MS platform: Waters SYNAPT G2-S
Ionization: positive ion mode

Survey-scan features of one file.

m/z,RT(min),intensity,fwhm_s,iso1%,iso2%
239.146,0.55,6.6e4,17,-,-
280.091,0.60,5.6e5,9,-,-
104.107,0.60,1.8e5,9,-,-
263.085,0.60,8.6e4,20,-,-
301.041,0.60,6.6e4,9,-,-
300.047,0.60,5.4e4,9,-,-
315.018,0.60,2.2e4,9,-,-
258.110,0.65,1.4e5,12,7,-
202.180,0.65,5.5e4,12,-,-
191.077,0.65,3.2e4,17,-,-
177.088,0.70,8.7e4,20,-,-
283.151,0.70,1.8e4,23,-,-
453.167,0.75,1.8e5,9,-,-
365.136,0.75,1.7e5,366,19,-
217.105,0.75,1.7e4,363,11,-
365.277,0.81,3.1e4,12,22,-
381.251,0.81,2.6e4,12,21,-
304.300,0.86,1.6e6,9,-,-
288.290,0.86,4.3e5,9,-,-
263.146,0.86,1.8e4,26,12,-
642.329,0.91,6.1e4,23,27,5
393.307,0.96,1.3e4,14,-,-
409.283,0.96,1.3e4,14,-,-
316.320,1.04,6.6e4,14,-,-
332.332,1.09,3.4e5,11,19,-
582.273,1.09,7.8e4,37,22,5
520.337,1.09,4.8e4,14,-,-
678.477,1.09,2.2e4,9,-,-
326.379,1.14,1.1e7,9,-,-
634.452,1.14,2.9e4,12,-,-
546.399,1.19,1.9e4,9,-,-
496.339,1.29,5.2e5,12,22,-
518.321,1.29,6.6e4,12,-,-
534.295,1.29,6.5e4,12,-,-
104.107,1.29,1.3e4,12,-,-
522.354,1.34,6.0e4,12,-,-
714.468,1.52,8.5e5,11,-,-
735.397,1.57,3.0e6,11,-,-
344.316,1.62,2.1e5,17,19,-
366.298,1.62,1.6e5,20,-,-
